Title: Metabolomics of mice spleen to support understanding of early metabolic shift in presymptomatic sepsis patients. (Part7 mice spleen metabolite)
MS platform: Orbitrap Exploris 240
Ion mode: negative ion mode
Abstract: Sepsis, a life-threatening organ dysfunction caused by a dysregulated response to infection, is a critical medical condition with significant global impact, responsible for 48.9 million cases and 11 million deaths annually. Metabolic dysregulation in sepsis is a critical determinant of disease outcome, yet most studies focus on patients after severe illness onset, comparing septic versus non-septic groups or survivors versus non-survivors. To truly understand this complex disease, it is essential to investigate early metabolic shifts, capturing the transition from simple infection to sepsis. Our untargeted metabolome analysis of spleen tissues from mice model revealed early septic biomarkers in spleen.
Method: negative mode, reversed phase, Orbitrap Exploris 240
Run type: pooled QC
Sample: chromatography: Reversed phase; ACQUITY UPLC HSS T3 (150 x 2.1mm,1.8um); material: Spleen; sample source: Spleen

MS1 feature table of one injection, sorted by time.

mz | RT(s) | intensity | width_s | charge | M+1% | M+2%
465.787 | 122 | 8.7e4 | 14 | 1 | 36 | -
231.871 | 122 | 7.3e4 | 13 | - | - | -
143.884 | 122 | 6.6e4 | 8 | - | - | -
293.885 | 122 | 6.0e4 | 8 | - | - | -
265.890 | 122 | 5.6e4 | 6 | - | - | -
656.715 | 122 | 5.5e4 | 5 | 1 | 35 | -
116.928 | 123 | 1.9e5 | 5 | - | - | -
219.863 | 123 | 1.3e5 | 8 | - | - | -
153.913 | 123 | 1.1e5 | 8 | - | - | -
213.873 | 123 | 7.3e4 | 8 | - | - | -
494.790 | 123 | 6.1e4 | 14 | - | - | -
165.844 | 123 | 5.9e4 | 8 | - | - | -
249.055 | 124 | 1.9e5 | 3 | 1 | 9 | -
369.848 | 124 | 5.7e4 | 3 | - | - | -
229.952 | 126 | 1.8e5 | 4 | 1 | 7 | 11
144.959 | 126 | 1.4e5 | 4 | - | - | -
180.917 | 126 | 1.2e5 | 4 | - | - | -
420.916 | 126 | 9.3e4 | 5 | - | - | -
389.168 | 126 | 8.4e4 | 3 | - | - | -
214.897 | 126 | 7.6e4 | 4 | - | - | -
334.880 | 126 | 7.2e4 | 8 | - | - | -
367.869 | 126 | 6.3e4 | 5 | - | - | -
115.021 | 126 | 5.7e4 | 5 | - | - | -
242.979 | 126 | 5.5e4 | 3 | - | - | -
178.920 | 126 | 4.4e5 | 4 | - | - | -
243.968 | 126 | 3.9e5 | 4 | - | - | -
186.046 | 126 | 3.8e5 | 3 | 1 | 3 | 30
232.976 | 126 | 3.0e5 | 3 | - | - | -
268.978 | 126 | 2.2e5 | 4 | 1 | 7 | -
188.949 | 126 | 1.9e5 | 4 | - | - | -
187.978 | 126 | 1.9e5 | 4 | - | - | -
227.937 | 126 | 1.4e5 | 5 | - | - | -
229.972 | 126 | 1.4e5 | 4 | - | - | -
203.014 | 126 | 1.3e5 | 4 | - | - | -
313.005 | 126 | 1.2e5 | 3 | - | - | -
332.900 | 126 | 1.2e5 | 4 | - | - | -
185.963 | 126 | 9.2e4 | 4 | - | - | -
377.898 | 126 | 8.1e4 | 5 | - | - | -
183.947 | 126 | 7.6e4 | 4 | - | - | -
188.921 | 126 | 7.1e4 | 4 | - | - | -
143.952 | 126 | 6.6e4 | 6 | - | - | -
87.009 | 126 | 6.4e4 | 4 | - | - | -
376.926 | 126 | 6.1e4 | 3 | - | - | -
234.976 | 126 | 5.5e4 | 3 | - | - | -
375.918 | 126 | 5.5e4 | 3 | - | - | -
346.880 | 127 | 1.9e5 | 5 | 1 | 12 | -
331.024 | 127 | 9.9e4 | 3 | - | - | -
374.042 | 127 | 9.5e4 | 3 | - | - | -
392.885 | 127 | 7.4e4 | 5 | 1 | 23 | -
171.947 | 128 | 2.4e5 | 7 | - | - | -
233.947 | 128 | 1.2e5 | 9 | - | - | -
262.909 | 128 | 9.6e4 | 7 | - | - | -
260.909 | 128 | 6.6e4 | 7 | - | - | -
259.910 | 128 | 5.8e4 | 8 | - | - | -
213.889 | 128 | 2.5e5 | 8 | 1 | 5 | 66
223.918 | 128 | 1.7e5 | 8 | - | - | -
262.087 | 128 | 1.5e5 | 4 | - | - | -
179.928 | 128 | 7.4e4 | 8 | - | - | -
169.899 | 128 | 6.6e4 | 8 | - | - | -
256.911 | 128 | 6.0e4 | 7 | - | - | -
225.915 | 128 | 5.6e4 | 8 | - | - | -
261.073 | 130 | 1.0e5 | 4 | 1 | 8 | -
379.877 | 130 | 7.3e4 | 6 | - | - | -
369.848 | 130 | 5.9e4 | 5 | - | - | -
228.099 | 130 | 1.2e5 | 3 | - | - | -
389.053 | 130 | 9.1e4 | 3 | - | - | -
379.023 | 130 | 6.8e4 | 3 | - | - | -
368.995 | 130 | 6.6e4 | 3 | - | - | -
344.055 | 130 | 6.4e4 | 4 | - | - | -
187.109 | 131 | 8.8e4 | 4 | - | - | -
170.833 | 132 | 7.9e4 | 7 | - | - | -
257.819 | 132 | 7.6e4 | 11 | - | - | -
183.848 | 132 | 7.1e4 | 6 | - | - | -
173.093 | 132 | 3.5e5 | 3 | 1 | 7 | -
317.045 | 132 | 1.3e5 | 4 | 1 | 11 | 96
524.135 | 132 | 9.7e4 | 3 | - | - | -
306.008 | 132 | 9.1e4 | 4 | - | - | -
488.158 | 132 | 8.8e4 | 3 | 1 | 29 | -
307.016 | 132 | 7.8e4 | 3 | - | - | -
360.063 | 132 | 6.6e4 | 3 | - | - | -
333.089 | 132 | 5.7e4 | 4 | - | - | -
362.042 | 133 | 4.4e5 | 4 | 1 | 14 | -
316.036 | 133 | 1.0e5 | 4 | - | - | -
345.978 | 133 | 8.5e4 | 4 | - | - | -
255.822 | 135 | 7.5e4 | 11 | - | - | -
405.975 | 135 | 7.6e4 | 4 | - | - | -
100.934 | 136 | 2.5e5 | 5 | - | - | -
248.904 | 137 | 6.1e4 | 9 | - | - | -
265.890 | 137 | 5.7e4 | 6 | - | - | -
219.863 | 138 | 1.4e5 | 7 | - | - | -
275.919 | 138 | 7.3e4 | 7 | - | - | -
213.873 | 138 | 6.7e4 | 7 | - | - | -
303.914 | 138 | 6.7e4 | 7 | - | - | -
197.902 | 138 | 4.7e5 | 7 | - | - | -
207.837 | 138 | 4.0e5 | 7 | - | - | -
205.840 | 138 | 3.6e5 | 7 | - | - | -
116.929 | 138 | 2.3e5 | 9 | - | - | -
129.936 | 138 | 2.0e5 | 7 | - | - | -
163.847 | 138 | 1.8e5 | 7 | - | - | -
199.899 | 138 | 1.6e5 | 7 | - | - | -
161.850 | 138 | 1.5e5 | 7 | - | - | -
187.874 | 138 | 1.4e5 | 7 | - | - | -
209.834 | 138 | 1.3e5 | 7 | - | - | -
189.870 | 138 | 9.9e4 | 7 | - | - | -
144.923 | 138 | 9.7e4 | 7 | - | - | -
238.875 | 138 | 9.1e4 | 7 | - | - | -
293.885 | 138 | 7.7e4 | 7 | - | - | -
143.884 | 138 | 6.6e4 | 7 | - | - | -
348.859 | 139 | 2.2e5 | 124 | - | - | -
272.909 | 140 | 2.8e5 | 4 | - | - | -
274.906 | 140 | 1.7e5 | 4 | - | - | -
310.882 | 140 | 1.3e5 | 4 | - | - | -
308.885 | 140 | 1.3e5 | 4 | - | - | -
191.020 | 140 | 7.1e4 | 7 | - | - | -
229.937 | 140 | 5.8e4 | 6 | - | - | -
157.931 | 140 | 5.8e4 | 5 | - | - | -
185.947 | 140 | 5.6e4 | 5 | - | - | -
410.901 | 140 | 5.6e4 | 5 | - | - | -
451.905 | 140 | 4.9e5 | 3 | 1 | 20 | 6
293.975 | 140 | 4.4e5 | 3 | - | - | -
352.022 | 140 | 4.0e5 | 3 | 1 | 11 | -
385.983 | 140 | 3.8e5 | 3 | 1 | 26 | 42
545.063 | 140 | 3.8e5 | 3 | - | - | -
283.946 | 140 | 3.5e5 | 3 | - | - | -
282.937 | 140 | 3.2e5 | 4 | - | - | -
248.976 | 140 | 3.2e5 | 3 | - | - | -
510.005 | 140 | 3.1e5 | 3 | 1 | 26 | -
273.917 | 140 | 3.1e5 | 3 | - | - | -
233.953 | 140 | 3.0e5 | 3 | - | - | -
301.982 | 140 | 2.8e5 | 3 | 1 | 10 | -
463.999 | 140 | 2.2e5 | 3 | 1 | 25 | -
394.016 | 140 | 1.9e5 | 3 | - | - | -
360.953 | 140 | 1.9e5 | 4 | 1 | 20 | -
285.942 | 140 | 1.7e5 | 3 | - | - | -
336.992 | 140 | 1.5e5 | 3 | - | - | -
413.064 | 140 | 1.4e5 | 3 | - | - | -
223.924 | 140 | 1.4e5 | 3 | - | - | -
237.055 | 140 | 1.4e5 | 3 | - | - | -
338.972 | 140 | 1.3e5 | 4 | - | - | -
614.838 | 140 | 1.2e5 | 4 | 1 | 26 | -
238.948 | 140 | 1.2e5 | 4 | - | - | -
405.899 | 140 | 1.2e5 | 3 | 1 | 20 | -
164.836 | 140 | 1.2e5 | 4 | - | - | -
284.934 | 140 | 1.1e5 | 4 | - | - | -
717.884 | 140 | 1.1e5 | 3 | - | - | -
326.964 | 140 | 1.0e5 | 3 | - | - | -
290.971 | 140 | 1.0e5 | 3 | - | - | -
341.993 | 140 | 9.2e4 | 4 | - | - | -
264.013 | 140 | 8.3e4 | 3 | - | - | -
290.987 | 140 | 8.1e4 | 4 | - | - | -
499.976 | 140 | 7.5e4 | 3 | - | - | -
294.962 | 140 | 7.4e4 | 3 | - | - | -
237.940 | 140 | 7.2e4 | 3 | - | - | -
613.051 | 140 | 6.9e4 | 3 | - | - | -
351.933 | 140 | 6.9e4 | 3 | - | - | -
413.002 | 140 | 6.4e4 | 3 | - | - | -
305.944 | 140 | 6.2e4 | 4 | - | - | -
334.977 | 140 | 6.1e4 | 4 | - | - | -
225.921 | 140 | 5.7e4 | 3 | - | - | -
408.989 | 140 | 5.7e4 | 3 | - | - | -
431.989 | 140 | 5.6e4 | 3 | - | - | -
440.038 | 140 | 5.5e4 | 3 | - | - | -
440.022 | 140 | 5.5e4 | 3 | - | - | -
162.839 | 141 | 3.6e5 | 4 | - | - | -
160.842 | 141 | 3.6e5 | 4 | - | - | -
157.872 | 141 | 2.0e5 | 4 | - | - | -
126.881 | 141 | 1.8e5 | 4 | - | - | -
349.868 | 141 | 9.4e4 | 3 | - | - | -
406.959 | 141 | 7.2e4 | 5 | - | - | -
350.925 | 141 | 7.0e4 | 5 | - | - | -
183.848 | 141 | 6.9e4 | 4 | - | - | -
439.904 | 141 | 5.7e4 | 4 | - | - | -
132.868 | 142 | 4.8e5 | 5 | - | - | -
155.874 | 142 | 3.4e5 | 4 | - | - | -
276.139 | 142 | 6.3e4 | 4 | - | - | -
161.850 | 144 | 1.9e5 | 6 | - | - | -
293.885 | 144 | 9.3e4 | 6 | - | - | -
100.934 | 145 | 3.6e5 | 4 | - | - | -
116.929 | 145 | 2.5e5 | 13 | - | - | -
235.076 | 145 | 1.4e5 | 4 | 1 | 8 | -
144.923 | 145 | 1.1e5 | 4 | - | - | -
85.947 | 145 | 7.8e4 | 4 | - | - | -
119.908 | 145 | 7.1e4 | 6 | - | - | -
242.887 | 145 | 5.5e4 | 6 | - | - | -
102.934 | 145 | 7.4e4 | 18 | - | - | -
180.900 | 147 | 1.6e5 | 110 | - | - | -
126.881 | 148 | 1.7e5 | 8 | - | - | -
180.973 | 148 | 9.7e4 | 79 | - | - | -
172.868 | 148 | 9.6e4 | 9 | - | - | -
257.914 | 148 | 8.8e4 | 108 | - | - | -
344.866 | 148 | 6.2e4 | 14 | - | - | -
185.845 | 148 | 5.9e4 | 8 | - | - | -
189.858 | 148 | 5.8e4 | 9 | - | - | -
89.024 | 148 | 3.9e5 | 6 | - | - | -
170.871 | 148 | 1.4e5 | 15 | - | - | -
111.020 | 148 | 1.4e5 | 2 | - | - | -
128.878 | 148 | 1.1e5 | 8 | - | - | -
187.861 | 148 | 8.5e4 | 8 | - | - | -
162.839 | 149 | 3.9e5 | 7 | 1 | 3 | 39
160.842 | 149 | 3.7e5 | 8 | - | - | -
359.996 | 149 | 1.2e5 | 5 | 1 | 17 | 18
403.105 | 149 | 1.1e5 | 4 | 1 | 15 | -
339.838 | 149 | 9.0e4 | 7 | - | - | -
358.988 | 149 | 8.6e4 | 4 | - | - | -
183.848 | 149 | 8.4e4 | 7 | - | - | -
358.107 | 149 | 8.3e4 | 5 | 1 | 20 | 33
393.076 | 149 | 6.3e4 | 3 | - | - | -
256.955 | 151 | 1.1e5 | 41 | - | - | -
229.874 | 152 | 2.3e5 | 89 | - | - | -
221.842 | 152 | 1.5e5 | 87 | - | - | -
219.845 | 152 | 2.3e5 | 87 | - | - | -
257.819 | 152 | 9.3e4 | 33 | - | - | -
265.851 | 152 | 5.5e4 | 87 | - | - | -
197.808 | 153 | 1.2e5 | 27 | - | - | -
199.805 | 153 | 5.5e4 | 27 | - | - | -
163.847 | 154 | 2.1e5 | 32 | - | - | -
187.874 | 154 | 1.8e5 | 34 | - | - | -
195.811 | 154 | 1.1e5 | 8 | - | - | -
123.878 | 154 | 9.3e4 | 33 | - | - | -
165.844 | 154 | 7.9e4 | 28 | - | - | -
228.846 | 154 | 7.4e4 | 28 | - | - | -
283.856 | 154 | 6.3e4 | 31 | - | - | -
119.907 | 154 | 5.8e4 | 4 | - | - | -
134.865 | 157 | 4.1e5 | 7 | - | - | -
155.874 | 157 | 2.2e5 | 14 | - | - | -
253.909 | 157 | 6.8e4 | 4 | - | - | -
254.897 | 158 | 4.8e5 | 4 | - | - | -
288.877 | 158 | 3.7e5 | 4 | 1 | 6 | 85
272.958 | 158 | 3.5e5 | 5 | 1 | 8 | 6
218.939 | 158 | 2.0e5 | 4 | - | - | -
228.968 | 158 | 2.0e5 | 4 | - | - | -
298.906 | 158 | 1.9e5 | 4 | 1 | 8 | 65
217.931 | 158 | 1.2e5 | 4 | - | - | -
292.871 | 158 | 1.1e5 | 4 | - | - | -
345.966 | 158 | 1.0e5 | 3 | - | - | -
255.822 | 158 | 9.4e4 | 33 | - | - | -
227.960 | 158 | 9.1e4 | 4 | - | - | -
262.015 | 158 | 7.6e4 | 5 | - | - | -
309.989 | 158 | 7.6e4 | 3 | - | - | -
290.010 | 158 | 7.2e4 | 4 | - | - | -
256.894 | 158 | 7.1e4 | 5 | - | - | -
244.963 | 158 | 7.0e4 | 5 | - | - | -
234.934 | 158 | 6.9e4 | 4 | - | - | -
208.910 | 158 | 6.8e4 | 4 | - | - | -
220.936 | 158 | 5.9e4 | 5 | - | - | -
244.004 | 158 | 5.6e4 | 4 | - | - | -
275.907 | 158 | 5.5e4 | 5 | - | - | -
368.158 | 159 | 5.9e4 | 6 | - | - | -
304.145 | 160 | 1.6e5 | 5 | 1 | 12 | -
271.057 | 160 | 6.9e4 | 5 | - | - | -
289.068 | 161 | 7.1e4 | 5 | - | - | -
123.902 | 162 | 1.5e5 | 33 | - | - | -
403.105 | 164 | 1.3e5 | 5 | 1 | 24 | -
358.107 | 164 | 1.1e5 | 5 | 1 | 22 | 30
393.076 | 164 | 7.3e4 | 4 | - | - | -
189.858 | 164 | 6.7e4 | 6 | - | - | -
238.858 | 164 | 6.5e4 | 6 | - | - | -
185.845 | 164 | 5.5e4 | 6 | - | - | -
134.988 | 165 | 1.1e5 | 121 | - | - | -
231.871 | 165 | 8.9e4 | 89 | - | - | -
239.903 | 166 | 1.7e5 | 120 | - | - | -
412.069 | 167 | 6.2e4 | 4 | - | - | -
116.929 | 167 | 2.1e5 | 4 | - | - | -
367.071 | 167 | 6.3e4 | 5 | - | - | -
133.907 | 168 | 1.1e5 | 49 | - | - | -
161.850 | 169 | 2.2e5 | 32 | - | - | -
238.875 | 169 | 1.2e5 | 50 | - | - | -
148.879 | 169 | 8.7e4 | 33 | - | - | -
119.908 | 169 | 6.3e4 | 3 | - | - | -
102.934 | 170 | 7.0e4 | 15 | - | - | -
100.934 | 172 | 2.8e5 | 7 | - | - | -
116.929 | 172 | 2.4e5 | 10 | - | - | -
219.863 | 172 | 2.0e5 | 32 | - | - | -
123.902 | 172 | 1.7e5 | 30 | - | - | -
213.873 | 172 | 1.3e5 | 33 | - | - | -
189.871 | 172 | 1.2e5 | 48 | - | - | -
322.045 | 175 | 1.4e5 | 5 | 1 | 10 | -
453.786 | 175 | 6.0e4 | 65 | - | - | -
465.787 | 175 | 1.2e5 | 89 | - | - | -
308.162 | 176 | 1.5e5 | 5 | 1 | 15 | -
263.071 | 178 | 1.3e5 | 4 | - | - | -
102.934 | 179 | 7.6e4 | 4 | - | - | -
260.125 | 181 | 4.4e5 | 4 | 1 | 12 | -
68.996 | 181 | 3.8e5 | 11 | - | - | -
317.126 | 181 | 6.1e4 | 5 | - | - | -
304.869 | 183 | 2.0e5 | 124 | - | - | -
344.031 | 183 | 1.1e5 | 4 | - | - | -
274.859 | 183 | 8.4e4 | 123 | 1 | 18 | -
345.039 | 183 | 5.6e4 | 5 | - | - | -
68.996 | 184 | 4.5e5 | 3 | - | - | -
334.003 | 184 | 6.7e4 | 4 | - | - | -
311.974 | 185 | 4.7e5 | 5 | 1 | 7 | 64
286.026 | 185 | 1.6e5 | 4 | - | - | -
275.997 | 185 | 1.3e5 | 4 | - | - | -
128.878 | 185 | 1.1e5 | 6 | - | - | -
187.861 | 185 | 7.5e4 | 6 | - | - | -
474.142 | 185 | 6.8e4 | 4 | 1 | 19 | -
289.034 | 185 | 6.1e4 | 5 | - | - | -
464.113 | 185 | 6.0e4 | 3 | - | - | -
102.949 | 186 | 3.1e5 | 104 | - | - | -
287.034 | 186 | 9.1e4 | 5 | - | - | -
183.848 | 186 | 6.0e4 | 6 | - | - | -
102.934 | 186 | 7.9e4 | 9 | - | - | -
242.888 | 188 | 6.3e4 | 13 | - | - | -
143.884 | 189 | 8.7e4 | 49 | - | - | -
129.867 | 191 | 1.5e5 | 13 | - | - | -
265.890 | 191 | 9.7e4 | 13 | - | - | -
317.937 | 191 | 6.1e4 | 4 | - | - | -
100.934 | 192 | 2.6e5 | 9 | - | - | -
129.936 | 192 | 2.3e5 | 10 | - | - | -
116.929 | 192 | 2.3e5 | 11 | - | - | -
173.926 | 192 | 1.0e5 | 12 | - | - | -
144.923 | 192 | 9.8e4 | 12 | - | - | -
293.885 | 192 | 9.5e4 | 47 | - | - | -
85.947 | 192 | 6.9e4 | 10 | - | - | -
119.907 | 192 | 6.2e4 | 8 | - | - | -
338.859 | 192 | 8.6e4 | 106 | - | - | -
102.934 | 192 | 7.8e4 | 33 | - | - | -
322.045 | 195 | 1.3e5 | 6 | 1 | 10 | -
288.157 | 195 | 1.0e5 | 6 | 1 | 17 | -
304.145 | 195 | 1.7e5 | 5 | 1 | 12 | -
89.024 | 196 | 2.7e5 | 42 | - | - | -
123.902 | 196 | 1.4e5 | 11 | - | - | -
336.859 | 198 | 1.8e5 | 81 | - | - | -
511.793 | 198 | 1.5e5 | 91 | - | - | -
230.115 | 198 | 9.5e4 | 5 | - | - | -
326.830 | 198 | 6.5e4 | 36 | - | - | -
387.001 | 200 | 2.3e5 | 6 | 1 | 15 | -
276.102 | 200 | 1.5e5 | 5 | 1 | 11 | -
339.838 | 200 | 7.4e4 | 7 | - | - | -
366.943 | 201 | 2.4e5 | 6 | 1 | 12 | 65
288.084 | 201 | 1.9e5 | 5 | 1 | 12 | -
376.972 | 201 | 1.7e5 | 6 | 1 | 15 | 37
278.055 | 201 | 8.4e4 | 4 | - | - | -
128.878 | 201 | 8.2e4 | 10 | - | - | -
402.920 | 201 | 7.1e4 | 6 | 1 | 18 | 95
187.861 | 201 | 6.7e4 | 11 | - | - | -
183.848 | 201 | 5.6e4 | 7 | - | - | -
249.091 | 202 | 2.0e5 | 5 | 1 | 9 | -
116.928 | 206 | 2.1e5 | 5 | - | - | -
439.096 | 207 | 9.9e4 | 5 | 1 | 18 | -
189.871 | 208 | 1.4e5 | 26 | - | - | -
303.913 | 208 | 9.2e4 | 28 | - | - | -
226.900 | 208 | 7.2e4 | 27 | - | - | -
169.907 | 208 | 6.8e4 | 27 | - | - | -
210.879 | 208 | 5.5e4 | 25 | - | - | -
205.840 | 208 | 4.9e5 | 25 | - | - | -
100.934 | 208 | 2.1e5 | 9 | - | - | -
163.847 | 208 | 2.0e5 | 25 | - | - | -
129.936 | 208 | 2.0e5 | 9 | - | - | -
187.874 | 208 | 1.9e5 | 26 | - | - | -
161.850 | 208 | 1.9e5 | 25 | - | - | -
219.863 | 208 | 1.7e5 | 26 | - | - | -
129.867 | 208 | 1.4e5 | 25 | - | - | -
238.875 | 208 | 1.2e5 | 27 | - | - | -
213.873 | 208 | 1.1e5 | 26 | - | - | -
293.885 | 208 | 9.9e4 | 26 | - | - | -
265.890 | 208 | 8.5e4 | 26 | - | - | -
197.808 | 208 | 8.4e4 | 27 | - | - | -
195.811 | 208 | 7.6e4 | 16 | - | - | -
165.844 | 208 | 6.9e4 | 25 | - | - | -
242.887 | 208 | 6.4e4 | 26 | - | - | -
283.856 | 208 | 6.1e4 | 10 | - | - | -
240.872 | 208 | 5.5e4 | 26 | - | - | -
228.846 | 209 | 7.2e4 | 25 | - | - | -
244.130 | 210 | 3.1e5 | 6 | 1 | 11 | -
307.856 | 210 | 1.5e5 | 108 | - | - | -
223.902 | 210 | 1.4e5 | 27 | - | - | -
252.916 | 210 | 9.0e4 | 26 | - | - | -
143.884 | 210 | 8.7e4 | 26 | - | - | -
199.899 | 211 | 1.9e5 | 28 | - | - | -
153.913 | 211 | 1.6e5 | 28 | - | - | -
220.909 | 211 | 7.8e4 | 27 | - | - | -
179.936 | 212 | 1.7e5 | 91 | - | - | -
275.919 | 212 | 9.3e4 | 27 | - | - | -
318.016 | 213 | 4.0e5 | 5 | 1 | 10 | -
203.104 | 213 | 3.2e5 | 4 | 1 | 10 | -
307.987 | 213 | 3.2e5 | 4 | 1 | 9 | 35
297.958 | 213 | 2.5e5 | 4 | 1 | 7 | 58
272.010 | 213 | 1.1e5 | 4 | - | - | -
273.018 | 213 | 9.9e4 | 4 | - | - | -
261.981 | 213 | 7.5e4 | 4 | - | - | -
275.018 | 214 | 7.2e4 | 6 | - | - | -
187.861 | 214 | 6.7e4 | 8 | - | - | -
248.904 | 215 | 9.4e4 | 28 | - | - | -
323.029 | 216 | 1.2e5 | 5 | 1 | 9 | -
116.929 | 218 | 2.6e5 | 19 | - | - | -
494.790 | 219 | 8.0e4 | 88 | - | - | -
656.715 | 219 | 1.2e5 | 15 | - | - | -
496.790 | 219 | 5.5e4 | 67 | - | - | -
123.902 | 221 | 1.6e5 | 32 | - | - | -
352.854 | 221 | 6.5e4 | 27 | - | - | -
102.934 | 225 | 7.8e4 | 12 | - | - | -
165.005 | 227 | 2.2e5 | 4 | - | - | -
101.941 | 227 | 1.5e5 | 106 | - | - | -
389.053 | 227 | 8.0e4 | 5 | - | - | -
428.086 | 230 | 2.2e5 | 4 | 1 | 20 | -
350.070 | 230 | 2.1e5 | 3 | 1 | 14 | 31
284.026 | 230 | 1.6e5 | 4 | - | - | -
596.882 | 230 | 1.3e5 | 6 | 1 | 30 | -
